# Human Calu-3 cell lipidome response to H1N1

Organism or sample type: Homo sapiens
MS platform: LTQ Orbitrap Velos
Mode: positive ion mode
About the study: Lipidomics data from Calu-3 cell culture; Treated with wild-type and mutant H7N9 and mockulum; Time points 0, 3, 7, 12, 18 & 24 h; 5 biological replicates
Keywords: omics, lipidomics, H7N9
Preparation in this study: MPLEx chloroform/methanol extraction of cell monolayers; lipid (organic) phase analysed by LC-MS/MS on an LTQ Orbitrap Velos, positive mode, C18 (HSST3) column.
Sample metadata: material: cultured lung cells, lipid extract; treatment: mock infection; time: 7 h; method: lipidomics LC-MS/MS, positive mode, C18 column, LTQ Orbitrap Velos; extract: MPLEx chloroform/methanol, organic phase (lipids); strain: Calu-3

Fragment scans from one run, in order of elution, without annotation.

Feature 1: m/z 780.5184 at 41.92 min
strong (>30%): 184.0708 597.4769 721.4680
medium (5-30%): 146.9798
weak (<5%): 185.0745 562.2399

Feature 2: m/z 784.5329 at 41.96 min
strong (>30%): 643.5354
medium (5-30%): 184.0502 625.6404 725.5935 766.6525 784.5232
weak (<5%): 699.5114

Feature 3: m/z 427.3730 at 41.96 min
strong (>30%): 101.0586 111.0427 129.0529
medium (5-30%): 165.0887 203.1032 269.2066
weak (<5%): 147.0627

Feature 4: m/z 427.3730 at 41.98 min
strong (>30%): 269.1242
medium (5-30%): 129.0039 287.2137 409.3347
weak (<5%): 111.0618 410.3161

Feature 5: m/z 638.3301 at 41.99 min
strong (>30%): 526.1749 582.2377
medium (5-30%): 337.0187 393.0803 394.0861 525.1735 581.2347
weak (<5%): 184.0714 338.0229

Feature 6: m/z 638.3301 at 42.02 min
strong (>30%): 582.2471
medium (5-30%): 581.2207 621.3198
weak (<5%): 526.2768 620.0459

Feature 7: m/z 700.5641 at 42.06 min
strong (>30%): 682.6062
medium (5-30%): 184.0011 364.3309 520.6092 538.6760 615.3950 641.4600 683.6250
weak (<5%): 398.0638 640.1478

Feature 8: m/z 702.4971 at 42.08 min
strong (>30%): 183.9915
medium (5-30%): 219.1664 220.0291 306.1485 364.1983 484.2443 524.3500 684.7656 685.6266
weak (<5%): 503.3717

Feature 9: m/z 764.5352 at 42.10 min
strong (>30%): 579.5894 623.4960 746.5940
medium (5-30%): 184.0071 409.1823 666.6434 704.6177 705.5560 745.9302 747.4537

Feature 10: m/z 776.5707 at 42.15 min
strong (>30%): 183.9921
medium (5-30%): 758.5735

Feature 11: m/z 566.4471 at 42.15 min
strong (>30%): 104.1058 566.4468
medium (5-30%): 184.0708
weak (<5%): 124.9984

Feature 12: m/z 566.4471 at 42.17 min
strong (>30%): 510.2414 548.4839 549.5012
medium (5-30%): 336.1769 489.4502 490.3784 508.2959 521.9737 523.3791 557.9188

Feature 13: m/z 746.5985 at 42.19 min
strong (>30%): 184.0212
medium (5-30%): 364.3038 383.2420 605.6295 728.6014
weak (<5%): 729.5691

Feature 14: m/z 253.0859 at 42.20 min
strong (>30%): 108.9252 116.9665 168.9817 195.0334
medium (5-30%): 126.9354 132.9611 150.9536 192.9998 211.0281 229.9205

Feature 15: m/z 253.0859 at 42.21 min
strong (>30%): 192.9550 194.9834 211.0497 235.1486
medium (5-30%): 151.0235 175.1005 176.9847 207.1301 217.1945
weak (<5%): 123.1657

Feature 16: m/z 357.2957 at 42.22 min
strong (>30%): 115.0376 227.9223 267.9644 316.8540
medium (5-30%): 95.0847 279.9525 286.0064 287.0036 288.0069 326.8493

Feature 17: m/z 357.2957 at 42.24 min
strong (>30%): 245.0798
medium (5-30%): 113.0897 114.9871 132.9831 227.2470 339.0625 339.9988
weak (<5%): 244.1194 269.0648 297.1794

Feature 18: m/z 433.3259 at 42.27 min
strong (>30%): 98.9830 149.0213
medium (5-30%): 208.9502 210.9471

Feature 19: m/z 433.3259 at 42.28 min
strong (>30%): 127.0393 141.1008 275.0982 289.1389 320.8593 322.8839
medium (5-30%): 85.0800 210.9159 293.0985 307.2320

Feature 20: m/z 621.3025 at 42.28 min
strong (>30%): 621.3014
medium (5-30%): 215.1399 223.0487 271.2019 279.1107 335.1727 433.1481 453.1168 509.1779
weak (<5%): 377.0871

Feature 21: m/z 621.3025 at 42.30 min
strong (>30%): 509.1695 565.2654 621.3051
medium (5-30%): 271.1458 335.1653 433.1486
weak (<5%): 215.2224 241.1948 279.1457 453.1118

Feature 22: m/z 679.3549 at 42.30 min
strong (>30%): 184.0709
medium (5-30%): 133.0842 185.0744 186.0748 247.2029
weak (<5%): 124.9989 143.9683 194.8751 406.9525 648.6162

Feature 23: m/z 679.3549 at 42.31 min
strong (>30%): 661.4812 662.4758
medium (5-30%): 184.0604 561.6330 592.6139 618.9258 632.6239 635.2778 648.8442 670.5336

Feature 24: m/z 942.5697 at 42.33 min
strong (>30%): 822.5990 857.6064 882.5455 924.8534
medium (5-30%): 799.7732 855.6654 858.8579 919.9291 925.7721 932.8741

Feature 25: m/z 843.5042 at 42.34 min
strong (>30%): 120.9645 184.0707 339.2846 385.2683 407.2500
medium (5-30%): 95.0843 135.1151 194.9999 459.2423 505.2260

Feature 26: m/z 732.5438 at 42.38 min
strong (>30%): 184.0263 714.5060
medium (5-30%): 547.5352 591.6808 672.4880 715.6379 732.5428
weak (<5%): 592.5612 671.3628 673.5833

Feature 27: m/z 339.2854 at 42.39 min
strong (>30%): 339.2849
medium (5-30%): 95.0844 97.1000 109.0998 111.1154 121.0996 123.1154 135.1150 149.1304 265.2493

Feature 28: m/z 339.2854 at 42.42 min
strong (>30%): 247.2614 265.2795 267.3073 321.2498 339.2838
medium (5-30%): 109.0939 121.0975 149.1296 235.1912 304.3248

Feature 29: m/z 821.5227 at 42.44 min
strong (>30%): 734.7061 762.6366 803.6736
medium (5-30%): 385.3402 483.3021 761.6439 764.5076 765.5463 778.6527 812.0227

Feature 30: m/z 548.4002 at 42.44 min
strong (>30%): 376.3887 394.3987
medium (5-30%): 155.0083 474.3637 530.3895 548.3978

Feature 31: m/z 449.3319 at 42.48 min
strong (>30%): 106.0458 109.0994 153.9823 197.8667 346.8810 354.2004 371.8334 398.4089 409.7805 429.6700

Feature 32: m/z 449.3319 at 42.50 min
strong (>30%): 389.0525 393.2197 431.2016 432.3563
medium (5-30%): 249.2233 294.9929 305.2700 361.4362 391.4613 433.9055

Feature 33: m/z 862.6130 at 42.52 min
strong (>30%): 677.6351 775.5438 803.5120 844.7078
medium (5-30%): 509.4490 510.4284 655.6686 700.5405 804.6644 845.6345

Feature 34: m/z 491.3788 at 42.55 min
strong (>30%): 473.4095 474.5388
medium (5-30%): 403.1394 414.8489 428.0679 431.4306 432.3501 433.3654 449.3116 475.5620

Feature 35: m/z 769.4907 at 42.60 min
strong (>30%): 120.9646 184.0707 311.2540 339.2847 431.2108 459.2421
medium (5-30%): 313.2697 333.2356 337.2693 361.2666

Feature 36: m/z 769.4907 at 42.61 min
strong (>30%): 431.2320 459.2594
medium (5-30%): 339.2906 433.2316 457.2828 710.5419 751.5256
weak (<5%): 311.3491 333.2618

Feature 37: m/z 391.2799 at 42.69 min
strong (>30%): 148.9232 279.0758
medium (5-30%): 113.0791 166.9269 260.9678 373.3351
weak (<5%): 250.9879

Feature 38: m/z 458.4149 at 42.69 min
strong (>30%): 174.1467 325.3063 458.4147
medium (5-30%): 156.1364 440.4044
weak (<5%): 98.0953

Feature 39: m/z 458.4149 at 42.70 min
strong (>30%): 174.0860 325.2613
medium (5-30%): 156.0872 440.4144

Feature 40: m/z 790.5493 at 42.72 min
strong (>30%): 435.2577 463.2326 605.6448
medium (5-30%): 184.0316 461.2805 692.5819 730.7372 731.5175 772.4806 773.6509

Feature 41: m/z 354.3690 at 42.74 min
strong (>30%): 103.0930 175.1707 267.0807 336.3838 337.3531
medium (5-30%): 210.9940 284.3460 294.1429 310.0956 312.3212

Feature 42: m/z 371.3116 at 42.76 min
strong (>30%): 241.1772 259.1242 355.0749
medium (5-30%): 128.9795 147.0039 195.0423 328.9840 353.1836
weak (<5%): 311.0275 354.2302

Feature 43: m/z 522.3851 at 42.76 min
strong (>30%): 350.3734 368.3838
medium (5-30%): 448.3487 504.3741 522.3845
weak (<5%): 155.0084 184.0711

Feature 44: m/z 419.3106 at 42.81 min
strong (>30%): 127.0702 148.9767 275.0834
medium (5-30%): 293.2135 401.2413

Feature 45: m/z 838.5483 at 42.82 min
strong (>30%): 184.0708 207.9953
medium (5-30%): 402.1615 653.5356 655.6078
weak (<5%): 120.9645 366.1121 601.3445 620.3174 623.2620

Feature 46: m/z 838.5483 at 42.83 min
strong (>30%): 620.3297 653.5754 779.6169 820.6222
medium (5-30%): 588.3191 751.6030 758.6035 764.5006 778.5248 782.5210

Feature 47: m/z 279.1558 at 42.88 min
strong (>30%): 205.0239 261.2466
medium (5-30%): 149.0798 167.0428 219.2115 221.2244 233.1769 237.0910 243.0791 251.1654

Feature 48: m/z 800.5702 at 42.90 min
strong (>30%): 183.9573 580.4739 620.4308 782.6440
medium (5-30%): 482.3630 484.2878 606.4823 741.5710 764.5483
weak (<5%): 464.3770

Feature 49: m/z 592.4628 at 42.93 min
strong (>30%): 104.1059 592.4621
medium (5-30%): 184.0710
weak (<5%): 124.9984

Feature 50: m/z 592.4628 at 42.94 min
strong (>30%): 531.3077 574.4630 575.3135
medium (5-30%): 184.0656 515.2589 532.2604 533.3626 534.3972 573.7289 584.0425

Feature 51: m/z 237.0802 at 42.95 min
strong (>30%): 116.9668 195.0338
medium (5-30%): 134.9770 237.0804

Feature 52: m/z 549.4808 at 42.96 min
strong (>30%): 95.0845 97.1002 109.0999 111.1155 121.0997 123.1153 135.1152
medium (5-30%): 137.1306 378.3962 549.4805

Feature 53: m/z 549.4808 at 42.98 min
strong (>30%): 532.4677 533.3587
medium (5-30%): 237.1388 238.1956 239.1984 265.3137 266.2896 490.3405 507.3880 541.6357

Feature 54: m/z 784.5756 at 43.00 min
strong (>30%): 184.0469 725.6036 766.7120 784.5785
medium (5-30%): 601.6781 643.5555 686.5394 724.4999 726.3439 769.6788

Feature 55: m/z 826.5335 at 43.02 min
strong (>30%): 184.0585 508.4685 606.3971 767.5928 808.6740 826.5212
medium (5-30%): 619.8583 641.6196 646.3781 768.3866

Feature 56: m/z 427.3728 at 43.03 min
strong (>30%): 101.0585 111.0426 129.0529
medium (5-30%): 147.0630
weak (<5%): 143.0449 269.2083

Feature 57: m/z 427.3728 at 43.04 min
strong (>30%): 269.1355
medium (5-30%): 129.0078 287.2476 307.2575 409.2876
weak (<5%): 111.0172

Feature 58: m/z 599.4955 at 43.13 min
strong (>30%): 95.0844 107.0841 109.0998 121.0995 135.1149 599.4941
medium (5-30%): 93.0689 119.0839 123.1154 133.0994

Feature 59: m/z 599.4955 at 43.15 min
strong (>30%): 263.2213 311.3239 317.3475 319.2263 337.3730 339.2755 539.2936 581.3547 582.4542 590.7882

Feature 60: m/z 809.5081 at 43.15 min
strong (>30%): 184.0707
medium (5-30%): 124.9980 146.9795 185.0743 372.1474 373.1504
weak (<5%): 541.4214 591.3098

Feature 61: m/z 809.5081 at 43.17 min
strong (>30%): 184.0709 590.3984 591.3954 724.5437 750.6201 791.6410
medium (5-30%): 185.1427 542.2865 711.5680 749.7667

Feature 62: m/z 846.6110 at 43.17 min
strong (>30%): 184.0710
medium (5-30%): 185.0743 264.2651 265.2686 266.2718 663.4897 787.4827
weak (<5%): 252.2660 507.2279 846.6237

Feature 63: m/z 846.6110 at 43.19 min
strong (>30%): 510.4715 661.6379 787.4963 828.7065
medium (5-30%): 264.2280 265.2653 506.3070 810.5984 829.5585 846.6104

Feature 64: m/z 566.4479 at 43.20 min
strong (>30%): 104.1059 566.4473
medium (5-30%): 184.0710
weak (<5%): 124.9984

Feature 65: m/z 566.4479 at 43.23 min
strong (>30%): 184.0711 347.0981 507.3067 510.2855 530.2869 548.4598 549.5089
medium (5-30%): 348.2763 506.4528 508.9696

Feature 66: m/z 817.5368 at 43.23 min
strong (>30%): 184.0708
medium (5-30%): 136.1099 185.0745 194.9994 219.1713 599.3731
weak (<5%): 180.1726 381.2075

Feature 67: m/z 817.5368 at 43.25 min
strong (>30%): 184.0268 381.0938 479.3439 599.4856 645.5929 758.5208 785.4327 799.0516 799.7888
medium (5-30%): 773.2390

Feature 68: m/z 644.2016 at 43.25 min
strong (>30%): 120.0389 133.0838 151.1000 186.1128 187.1448 226.0670 244.9644 376.4626 488.4879 508.1245

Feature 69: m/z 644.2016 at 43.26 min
strong (>30%): 595.1670 626.4903 627.4177 635.6035
medium (5-30%): 341.3645 357.0740 373.1775 447.1481 460.3788 625.8686

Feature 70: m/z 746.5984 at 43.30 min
strong (>30%): 183.9753
medium (5-30%): 364.1732 383.2567 547.3396 605.6059 728.4357 729.3433
weak (<5%): 687.5826 703.7357

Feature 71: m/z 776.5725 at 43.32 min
strong (>30%): 184.0000 758.5679
medium (5-30%): 591.4277 614.5484 759.6023
weak (<5%): 410.3746 635.5890 740.4752

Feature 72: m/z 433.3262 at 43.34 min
strong (>30%): 98.9830 149.0214
medium (5-30%): 208.9511 210.9471

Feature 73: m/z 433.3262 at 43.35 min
strong (>30%): 127.1259 141.0541 275.0749 289.0712 320.8976 322.8719
medium (5-30%): 99.0852 293.2514 307.1832 318.9137

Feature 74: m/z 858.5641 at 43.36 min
strong (>30%): 184.0799 673.6477 771.5211 799.6042 840.8057 841.6202
medium (5-30%): 505.3730 592.3544 598.4585 840.0905

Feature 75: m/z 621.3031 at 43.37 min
strong (>30%): 433.1483 621.3017
medium (5-30%): 215.1399 223.0487 271.2020 279.1107 335.1729 377.0874 453.1169 509.1780

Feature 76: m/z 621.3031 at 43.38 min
strong (>30%): 509.2673 565.2882
medium (5-30%): 241.1396 271.2055 279.1411 335.1625 433.1428
weak (<5%): 243.1571 377.0977 453.1991

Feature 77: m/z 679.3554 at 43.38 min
strong (>30%): 184.0706
medium (5-30%): 133.0851 185.0753 202.7932 502.6749
weak (<5%): 168.8126 186.0746 270.7740 325.8812 645.9243

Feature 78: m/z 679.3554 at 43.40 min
strong (>30%): 661.4932 662.6448
medium (5-30%): 237.1627 415.7826 510.4856 551.8973 574.3295 619.1187 636.4180 671.0948

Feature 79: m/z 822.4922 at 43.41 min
strong (>30%): 164.0045 219.1714 220.1747 325.1481 368.1537 369.1565 587.3206
medium (5-30%): 282.1428 326.1514 386.1635

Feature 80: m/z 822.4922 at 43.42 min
strong (>30%): 586.3412 587.3262 605.3542 767.4517
medium (5-30%): 368.1417 369.1268 382.1677 386.1273 604.4290 766.4330

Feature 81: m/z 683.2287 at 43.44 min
strong (>30%): 364.3272 502.7699 559.4117 563.6710 582.4761 623.2038 624.4561 647.1073 665.5071 666.3103

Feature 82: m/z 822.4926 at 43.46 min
strong (>30%): 586.3167 822.4919
medium (5-30%): 164.0044 219.1713 325.1480 368.1535 382.1687 386.1635 604.3275 766.4303

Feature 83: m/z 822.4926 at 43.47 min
strong (>30%): 586.3511 604.3478 766.4899
medium (5-30%): 325.1596 368.1561 382.1900 386.1776
weak (<5%): 587.0154 588.3391 765.5465

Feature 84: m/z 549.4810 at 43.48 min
strong (>30%): 95.0844 109.0999 121.0996 549.4807
medium (5-30%): 97.1000 111.1154 123.1153 135.1150 137.1306 237.2180

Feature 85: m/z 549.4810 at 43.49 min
strong (>30%): 237.1423 239.2814 531.4131
medium (5-30%): 211.2268 219.1721 265.2427 475.3916 493.3128 532.3621 540.6935

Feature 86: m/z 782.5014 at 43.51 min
strong (>30%): 184.0709 219.1714 260.1612
medium (5-30%): 146.9799 303.1666 346.1720 599.4926
weak (<5%): 577.5109

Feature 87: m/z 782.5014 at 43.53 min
strong (>30%): 346.1439 564.2902 723.5599
medium (5-30%): 184.0346 260.0700 303.1577 599.5643 641.6096 764.5919
weak (<5%): 219.1889

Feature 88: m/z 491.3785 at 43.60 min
strong (>30%): 473.3983
medium (5-30%): 308.0916 337.3744 417.2165 431.3172 433.2477 449.2411 450.0362 455.2437 474.4206

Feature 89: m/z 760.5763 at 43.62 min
strong (>30%): 184.0176 619.6422 742.5894
weak (<5%): 281.0299 283.0469 505.2008 575.5164 743.4623

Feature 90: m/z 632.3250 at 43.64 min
strong (>30%): 561.3426 562.1030 576.3354 614.4481 615.3809
medium (5-30%): 509.1610 527.4244 545.4352 569.8342 597.4687

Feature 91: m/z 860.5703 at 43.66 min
strong (>30%): 522.2007 600.6168 675.5870 773.4766 800.5564 842.5720 843.6660 852.6138 860.5745
medium (5-30%): 184.0405

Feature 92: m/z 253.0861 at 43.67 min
strong (>30%): 108.9251 116.9665 168.9817 195.0335
medium (5-30%): 95.0840 109.0996 126.9349 132.9613 150.9532 229.9206

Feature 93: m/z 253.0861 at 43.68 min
strong (>30%): 192.8938 194.9634 211.0001 235.1534
medium (5-30%): 150.8461 176.9874 197.1755 207.2087 217.1443
weak (<5%): 174.9860

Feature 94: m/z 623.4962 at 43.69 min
strong (>30%): 91.0532 93.0689 95.0845 109.0999 119.0841 131.0839 623.4940
medium (5-30%): 105.0686 117.0685 133.0996

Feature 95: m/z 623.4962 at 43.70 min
strong (>30%): 313.2820 337.3448 567.3157
medium (5-30%): 143.0298 223.0812 339.2478 367.2048 511.2733 566.3397 605.4626

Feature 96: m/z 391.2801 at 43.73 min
strong (>30%): 148.9593 279.0859
medium (5-30%): 112.9952 166.9594 260.9635 373.3277

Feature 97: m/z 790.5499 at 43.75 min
strong (>30%): 184.0345 605.6892 731.5582 772.8248
medium (5-30%): 435.2362 591.5179 617.6079 649.6644 747.6488 773.5909

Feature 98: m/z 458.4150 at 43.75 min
strong (>30%): 174.1467 325.3064 458.4149
medium (5-30%): 156.1364
weak (<5%): 98.0954 116.1057 440.4047

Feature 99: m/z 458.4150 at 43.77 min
strong (>30%): 174.1196 325.3202 458.4196
medium (5-30%): 156.1641 440.4302 441.4274

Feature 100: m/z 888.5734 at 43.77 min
strong (>30%): 184.0708 801.5280
medium (5-30%): 101.1220 109.0456 185.0762 219.9709 310.0385 348.1503 570.1558 646.4900

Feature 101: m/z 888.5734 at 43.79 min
strong (>30%): 801.7305
medium (5-30%): 510.5518 703.7150 800.7948 803.4994 828.9542 829.7682 832.6785 870.8557 871.4937

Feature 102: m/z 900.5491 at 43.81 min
strong (>30%): 715.6810 780.7141 815.5702 841.7733 842.5817 882.7683 883.6248
medium (5-30%): 838.6299 844.6494 881.9032

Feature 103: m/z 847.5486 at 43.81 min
strong (>30%): 184.0708 219.1711 665.5027 789.4910
medium (5-30%): 146.9790 205.1562 220.1753 298.9875 451.0796 550.4966

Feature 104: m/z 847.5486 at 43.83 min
strong (>30%): 761.5731 771.6345 789.7260
medium (5-30%): 552.4570 553.2177 588.4426 665.3925 747.6625 799.4286 830.6168

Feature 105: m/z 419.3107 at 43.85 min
strong (>30%): 149.0215

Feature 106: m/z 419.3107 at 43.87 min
strong (>30%): 127.0570 149.0037 275.0960 293.1494
medium (5-30%): 85.0589 401.3510 402.3380
weak (<5%): 261.1715

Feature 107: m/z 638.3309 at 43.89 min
strong (>30%): 184.0709 526.1760 582.2381
medium (5-30%): 185.0745 186.0753 393.0819 394.0868 525.1727 581.2363
weak (<5%): 337.0193

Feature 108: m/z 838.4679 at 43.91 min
strong (>30%): 184.0707 207.9951 838.4691
medium (5-30%): 402.1577 620.3151 631.5583 782.4099
weak (<5%): 146.9809 602.3112 655.6190

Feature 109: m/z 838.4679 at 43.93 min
strong (>30%): 602.4391 620.3721 653.5490 782.3655 820.6132
medium (5-30%): 402.3199 751.6499 778.8086 779.6847 790.6650

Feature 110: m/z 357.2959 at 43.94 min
strong (>30%): 115.0375 227.9222 316.8541
medium (5-30%): 128.9519 237.9176 267.9630 276.8142 287.0024 326.8493 357.2996

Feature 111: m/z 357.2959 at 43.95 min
strong (>30%): 115.0906 245.1615
medium (5-30%): 133.0154 227.1140 339.3187
weak (<5%): 283.1642 297.1284 315.0656 340.1740

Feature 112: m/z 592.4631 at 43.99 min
strong (>30%): 104.1059 592.4618
medium (5-30%): 184.0710
weak (<5%): 124.9983

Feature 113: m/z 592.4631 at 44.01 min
strong (>30%): 574.5019 575.4980 583.8196 584.4435
medium (5-30%): 184.0975 505.5237 522.1156 533.3792 534.4561 573.7559

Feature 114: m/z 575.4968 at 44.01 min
strong (>30%): 95.0845 109.0999 121.0997 135.1152 575.4960
medium (5-30%): 97.1001 123.1154 149.1306 237.2183 265.2493

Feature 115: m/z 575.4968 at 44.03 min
strong (>30%): 237.2370 265.2060 321.3603 501.5840 557.4755
medium (5-30%): 135.0547 219.1826 247.1921 558.4744 559.5031

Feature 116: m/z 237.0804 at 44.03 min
strong (>30%): 116.9666 195.0335
medium (5-30%): 134.9769 237.0801

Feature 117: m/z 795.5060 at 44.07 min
strong (>30%): 120.9646 337.2695 339.2849
medium (5-30%): 95.0844 109.0998 184.0708 195.0000 359.2513 457.2271 459.2422

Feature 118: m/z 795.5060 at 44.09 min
strong (>30%): 457.2471 459.2570
medium (5-30%): 339.3373 359.2806 777.5927
weak (<5%): 337.2998 736.5945
